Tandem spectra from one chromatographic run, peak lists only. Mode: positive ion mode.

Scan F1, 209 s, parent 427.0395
409.1709:100 125.0524:79 283.0664:69 139.0621:65 246.9020:65 125.0346:60 290.9493:60 123.0296:59 105.0676:56 167.0516:55 115.0560:52 264.0621:51 139.0426:50 141.0534:46 184.9426:45 325.8880:44 97.0148:40 356.0982:39 411.1641:39 359.2367:34 357.3387:29 282.2700:26 168.0464:22 333.9312:12

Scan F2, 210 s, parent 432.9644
313.0712:100 283.0582:92 321.0735:62 285.0652:35 281.0809:34 361.0622:33 323.0789:33 297.0751:32 165.0190:26 271.0483:25 109.0273:24 205.9478:23 139.0326:23 274.8989:22 267.0772:22 305.0847:21 145.0261:21 206.8228:21 273.0672:21 314.9018:21 391.1034:21 397.0892:21 308.0639:20 148.0473:20 284.0545:20 192.0633:19 249.0929:19 337.0803:19 135.0393:18 337.8854:18 349.0762:18 277.9929:18 307.0472:18 307.0707:18 261.7355:17 268.0584:17

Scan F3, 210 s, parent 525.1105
267.8206:100 217.9099:80 200.9601:72 387.0481:72 290.9868:70 403.8200:70 293.1398:69 347.1416:69 295.1982:65 291.9008:63 516.4575:56 158.9996:54 437.2400:54 523.2643:52 329.9137:46 349.9469:46 517.6205:33 389.2007:24 137.8185:9

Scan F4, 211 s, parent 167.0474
136.9426:100 115.0091:76 165.1412:76 128.9416:71 151.0238:69

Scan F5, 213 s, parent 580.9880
273.0772:100 153.0159:56 147.0453:56 337.0735:35 263.0524:33 313.0754:29 195.0291:28 154.0301:26 274.0790:25 318.9165:25 338.0491:21 415.1066:20 173.0028:20 259.0542:20 367.0801:20 203.0338:20 109.0316:19 383.9615:19 148.0499:18 245.0545:18 263.9106:18 349.0656:17 129.0547:16 497.1924:16 264.0658:16 319.0018:15 282.0665:15 284.0687:15 365.1278:14 379.0811:14 271.1962:13 158.0176:13 331.0612:13 215.9199:12 296.0678:12 314.0834:12

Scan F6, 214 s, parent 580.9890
153.0193:100 273.0740:93 313.0683:74 339.0799:32 189.0484:30 263.0513:28 283.0611:27 384.8164:24 271.0555:22 378.0646:22 323.0924:21 297.0895:20 363.0774:20 284.0651:19 452.1780:19 163.0712:18 415.0972:18 275.0778:18 110.8472:18 321.0921:18 106.9325:17 291.0859:17 397.1026:17 179.0417:17 223.0614:17 219.0194:16 350.0743:16 361.0716:16 485.7389:16 171.0322:16 305.9991:16 314.0713:16 147.0444:15 287.0760:15 317.0925:15 500.5714:15

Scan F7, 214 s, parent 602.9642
455.1047:100 331.1031:96 457.1134:71 187.9296:54 335.0532:51 454.9968:48 437.0806:47 448.4234:44 282.8462:39 355.9564:39 438.0641:39 601.1815:38 149.0251:37 332.0979:35 601.1414:35 177.0261:33 201.0170:33 529.1413:31 273.0777:30 296.0750:30 317.1138:30 444.0635:30 483.1244:29 419.8347:28 529.7504:28 197.7822:27 438.0803:27 561.1412:26 452.0087:23 295.0450:22 426.4506:20 419.5003:17 420.4588:17 439.7625:17 483.0800:15 420.2956:14

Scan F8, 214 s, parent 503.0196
137.0595:100 311.1253:47 231.1533:43 194.0604:36 199.0887:36 251.1044:33 281.0849:32 122.0376:31 300.0919:31 146.0372:31 151.0852:31 149.0689:29 175.0790:29 252.1086:29 279.0964:29 191.0776:27 156.0598:27 289.0724:27 117.9672:26 200.0812:25 220.0811:25 323.1198:25 452.0976:25 190.0830:24 369.9663:23 138.0630:22 147.0781:22 309.1160:21 233.0879:20 219.0813:20 292.1123:20 340.8266:20 405.2420:20 308.0112:18 222.9485:17 260.0869:17

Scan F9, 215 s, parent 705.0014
460.9896:100 158.9799:91 603.1620:88 261.2887:84 434.1005:81 624.9697:79 468.9333:76 185.0486:74 694.4272:71 273.9994:67 491.9258:67 363.0622:66 501.4623:66 410.0037:64 655.1545:64 491.9965:62 564.7726:62 347.0497:60 359.0648:59 502.8985:59 527.1927:59 347.0900:55 349.0994:53 361.2707:52 116.9792:50 643.2325:50 675.2296:50 637.1594:48 420.1406:47 585.9009:47 543.1691:43 450.9473:36 503.5369:9 698.9240:9

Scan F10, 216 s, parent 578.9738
313.0694:100 273.0735:71 283.0609:54 153.0180:42 379.0786:34 309.0703:32 362.0721:32 337.0698:26 323.0898:22 397.0910:22 295.0533:21 349.0703:21 338.0808:19 350.0879:19 147.0462:18 281.0758:18 284.0632:18 361.0694:18 165.0186:17 297.0722:16 314.0706:14 130.0628:14 252.1432:14 380.0700:13 129.0581:12 310.0963:12 121.0685:11 195.0296:11 380.0961:11 398.0970:11 154.0227:11 171.0451:11 149.8620:11 293.0858:11 379.9746:11 206.8145:11

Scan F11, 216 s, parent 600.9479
455.0952:100 365.0670:88 331.0999:75 369.0211:74 583.1336:59 440.0836:56 323.8725:54 483.1059:52 338.0433:45 346.0231:45 373.1541:44 551.6904:44 333.0377:43 337.0414:42 315.0789:41 455.0346:41 283.0836:40 387.0487:40 438.0829:40 442.2825:40 484.1169:38 277.9071:37 335.0967:37 545.1651:37 401.0538:34 481.0652:34 483.8236:34 516.0197:34 224.7827:33 311.0205:33 370.0771:33 565.1270:32 374.8399:31 457.0833:30 335.0420:29 256.1696:27

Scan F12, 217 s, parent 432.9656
283.0593:100 313.0707:78 284.0629:33 165.0173:26 309.0749:26 323.0903:22 337.0714:19 267.0659:14 314.0742:14 349.0697:13 281.0800:13 310.0769:11 350.0775:11 333.0766:11 243.0274:10 361.0675:9 149.0262:8 305.0789:8 295.0573:8 187.0379:8 107.0436:7 321.0777:7 163.0417:7 308.0697:7 297.0796:7 270.0510:6 324.0968:6 379.0821:6 338.0703:6 282.0863:6 227.0772:6 295.0963:6 335.0440:5 285.0704:5 325.0700:5 159.0425:5

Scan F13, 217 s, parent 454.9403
437.0817:100 149.0736:31 296.9967:29 347.8434:27 313.0685:27 309.0423:25 282.8292:23 367.0700:22 449.7263:22 293.0381:21 310.0333:21 349.0880:20 130.0651:19 314.1293:19 324.9085:19 337.0816:19 369.0823:19 453.3338:19 143.0316:19 120.0406:18 330.0377:18 351.0653:18 420.0832:18 340.0883:17 411.0519:17 387.0454:17 294.0440:16 305.0387:16 323.0958:16 371.1699:16 274.9290:16 297.0721:16 317.0108:16 435.0254:16 365.0605:15 397.0066:15

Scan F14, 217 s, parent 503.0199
137.0597:100 219.0827:80 251.1046:78 311.1302:59 199.0770:46 138.0637:45 161.0597:43 247.0731:41 279.1036:36 248.0823:35 291.0970:35 105.0685:29 360.0193:28 259.0670:26 129.9811:26 191.0857:25 132.0542:24 119.0830:23 146.0323:23 244.1954:23 207.0923:23 109.0618:23 276.0736:23 323.0886:23 252.1039:22 279.0430:22 101.8672:21 203.0877:21 201.0648:21 415.0969:21 159.0834:20 157.0609:20 180.0764:20 188.0728:20 260.0843:20 278.0896:20

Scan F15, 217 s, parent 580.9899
273.0743:100 153.0174:54 274.0755:37 319.0125:21 263.0771:18 313.0700:18 328.8595:18 161.0568:18 167.0369:16 111.0463:16 147.0422:15 315.0966:15 339.0797:14 99.0446:13 171.0321:13 249.0462:13 219.0282:13 271.0626:13 192.0278:13 191.9919:12 245.0386:12 285.0830:12 297.0824:12 300.1227:12 341.0689:12 120.0318:12 284.0690:12 379.0894:12 383.1236:11 283.0518:11 367.0891:11 151.0387:11 169.0441:11 275.9861:11 189.0169:10 316.0972:10

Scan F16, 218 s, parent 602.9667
264.9463:100 413.0193:76 319.0410:73 268.8513:69 331.0982:67 446.1165:64 448.0565:61 434.9797:60 437.0868:60 340.7933:59 352.0916:59 335.0493:57 367.0776:56 483.9900:51 98.9773:50 326.1366:47 467.0600:46 483.0980:46 509.9792:46 247.9324:44 345.8381:36 458.1051:34 330.8295:33 377.0589:33 484.1126:33 511.1260:33 366.4030:30 547.1326:30 164.1021:29 180.9186:29 595.0167:27 452.9652:24 568.4153:17 456.4070:13 210.8353:7

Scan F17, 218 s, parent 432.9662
283.0598:100 313.0699:72 337.0723:35 284.0635:29 323.0923:27 295.0706:19 267.0615:16 165.0176:16 281.0780:16 309.0752:15 215.0328:13 379.0760:11 338.0786:10 349.0702:10 307.0619:10 310.0766:9 361.0718:9 243.0366:9 350.0757:9 121.0262:8 309.0381:8 133.0257:7 280.0699:7 351.0711:7 321.0752:7 149.0244:7 201.0252:7 324.1001:7 166.0259:7 232.0405:7 367.0710:7 297.0748:6 320.0706:6 270.0473:6 278.0781:6 159.0484:6

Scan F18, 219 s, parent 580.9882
273.0745:100 153.0177:52 274.0763:36 147.0430:30 263.0640:21 337.0783:21 339.0722:16 313.0716:16 151.0386:16 161.0618:15 396.6733:15 195.0348:15 219.0251:15 210.0470:14 401.1134:14 298.0917:14 284.0722:14 172.0356:13 311.1099:13 249.0681:13 375.9697:13 196.0309:12 155.0246:12 277.0119:12 249.0335:11 355.8734:11 154.0253:11 276.0786:11 230.9746:11 286.1457:10 521.1501:10 545.9506:10 400.1056:9 275.9066:8 452.8125:7 179.0362:6

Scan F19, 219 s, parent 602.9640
331.0982:100 437.0985:63 337.0522:61 236.1637:60 219.1488:53 314.9234:52 351.0428:52 483.0882:52 378.9471:51 107.9680:49 457.1129:49 451.8432:46 210.9392:43 387.0368:43 489.3375:41 496.9793:38 439.0903:35 295.0481:34 455.0982:34 289.0924:29 568.5432:28 569.3407:20 232.8325:19 566.3386:16 414.1120:14 451.7840:14 569.0700:11 480.9013:6

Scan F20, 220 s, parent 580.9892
273.0749:100 153.0185:40 274.0731:29 147.0430:28 219.0226:16 245.0462:15 213.2636:12 260.0992:12 382.9867:11 195.0169:10 101.1011:10 373.9383:9 119.0546:9 217.0511:9 248.0794:9 263.0560:9 231.0621:9 271.0615:9 124.0529:9 235.0545:9 555.2387:9 152.8071:8 384.1092:8 163.8877:8 332.9174:8 269.9714:8 275.0749:8 179.0333:8 273.0081:8 291.8702:8 306.8241:8 376.9308:8 171.0448:7 315.0855:7 130.0036:7 165.0171:7

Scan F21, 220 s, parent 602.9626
409.2656:100 446.1074:84 331.0894:82 450.8152:79 273.0837:73 330.9991:73 295.0497:71 332.1081:68 377.1047:68 444.8682:68 160.9783:66 434.0207:62 465.0442:62 295.0820:59 365.0627:57 173.0942:55 328.8626:55 390.1869:54 483.0702:54 429.8059:52 483.1115:52 517.1091:50 434.7632:46 503.9021:46 428.8368:41 245.8462:34 457.1422:34 337.0482:32 600.3144:29 243.0767:27 408.0305:27 460.1599:27 331.1476:20

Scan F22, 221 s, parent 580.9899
273.0763:100 153.0177:50 147.0423:37 274.0814:14 195.0294:14 245.0455:10 365.1027:7 179.0312:7 129.0570:7 154.0189:6 264.0602:6 97.0304:5 283.0562:5 112.0803:5 184.0342:5 241.8276:5 273.1761:5 297.0662:5 339.1009:5 276.8504:5 293.8318:5 107.0578:5 125.0600:5 201.0164:5 261.0435:5 152.9867:5 165.0239:5 135.0555:5 269.7947:5 339.9627:5 385.9953:5 263.1153:5 323.0893:5 339.0756:5 109.8872:4 255.0630:4

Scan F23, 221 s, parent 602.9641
457.1054:100 332.1023:66 331.0976:57 295.0526:55 483.1058:53 237.0419:49 275.0836:46 594.5106:45 457.2526:42 365.0670:41 447.1082:40 153.0200:37 446.1197:37 300.8741:36 506.8413:35 274.0909:32 471.0462:31 185.0427:31 337.0479:31 465.1040:31 473.0742:31 505.1445:31 541.3045:31 306.9912:30 382.9630:30 578.8436:30 289.0885:29 347.0413:28 347.0932:28 379.0820:28 273.0717:27 319.0367:27 591.4427:27 203.1241:26 215.0810:26 285.0521:24

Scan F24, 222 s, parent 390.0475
149.0230:100 247.9131:57 204.1779:54 178.0174:51 202.9908:38 230.9863:36 274.0711:36 255.0618:35 201.0108:33 250.9337:20 262.0156:20

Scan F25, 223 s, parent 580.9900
273.0751:100 153.0184:55 274.0771:19 147.0440:13 195.0261:10 129.0544:7 154.0204:7 245.0429:4 263.0545:4 297.0763:4 275.0838:3 285.0737:3

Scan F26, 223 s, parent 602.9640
331.0974:100 295.0501:79 273.0772:75 310.0670:71 483.1056:57 153.0223:43 452.0620:30 332.1024:28 329.0444:27 331.1462:27 171.0862:26 208.9776:26 274.0886:25 165.0181:24 366.0362:24 413.0544:24 229.0430:23 302.0567:23 147.0510:23 367.0612:23 395.0250:23 539.5782:23 598.9341:23 235.9734:22 101.1029:21 266.1130:21 110.9746:21 179.0303:21 199.1020:21 445.9007:21 499.0966:21 601.1069:21 171.0341:21 219.0157:21 297.7714:21 365.0424:21

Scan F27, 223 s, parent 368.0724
132.0808:100 121.0634:41 130.0650:22 273.0767:13 122.0647:13 138.0953:13 263.1126:12 119.0826:12 190.9998:12 311.0159:12 133.0902:12 153.0136:12 139.0840:11 110.9767:11 131.0725:10 203.1183:10 329.0255:10 158.0897:9 134.9813:9 188.9890:9 139.9538:9 183.0229:8 264.9973:8 115.0516:8 149.1315:8 182.9933:8 132.1361:3 135.0391:3

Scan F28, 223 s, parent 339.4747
273.0721:100 147.0430:80 131.0767:47 179.0303:44 184.9910:44 311.0283:44 153.0235:42 200.9795:42 98.9750:41 112.9881:41 135.0461:40 226.9535:40 232.9898:38 274.0774:38 266.9903:35 183.0768:32 287.0749:31 201.0106:27 167.0055:26 103.9788:25 299.0968:5

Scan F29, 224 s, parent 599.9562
331.0987:100 273.0738:44 337.0596:43 473.0781:41 301.2019:36 427.0698:35 597.3192:32 483.1481:31 147.0365:30 199.0205:30 202.0390:30 301.0534:30 295.0464:29 314.1707:29 153.0170:29 319.0748:29 347.0489:29 313.0414:28 311.0739:27 237.0508:27 347.9091:27 425.1142:27 482.0594:27 170.9951:26 216.1943:26 329.0245:26 387.9486:26 231.0708:25 387.2002:25 252.9901:24 373.0954:24 483.1080:24 295.0766:23 303.0423:23 457.1585:23 412.0479:22

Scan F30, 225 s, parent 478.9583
154.0520:100 250.9590:53 444.0676:53 303.0540:50 180.0439:48 119.0502:46 264.0782:42 275.0457:41 260.0156:39 312.1423:39 281.6917:38 304.0586:38 371.0264:38 368.0231:37 445.0526:37 262.0252:36 303.0475:36 365.0016:36 224.9165:34 276.0516:33 258.0040:32 258.0424:32 325.0154:32 326.0137:32 347.0530:31 276.0251:30 288.0202:30 429.0674:30 302.0490:29 331.0279:29 373.0226:28 442.3235:28 472.7496:28 462.0957:27 266.1782:26 277.0445:26

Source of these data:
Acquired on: maXis
Preparation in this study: Compounds diluted from 10 mM DMSO stock to 10 µM in methanol; Kinetex C18 column, 7 min water-acetonitrile gradient with 0.1% formic acid; maXis qTOF, positive ESI, data-dependent MS/MS.
Sample: material: natural product library compound MLS000563041; run type: standard; method: Bruker maXis qTOF, positive ESI, C18 reversed phase LC-MS/MS
Project: NIH Natural Products Library
Accession: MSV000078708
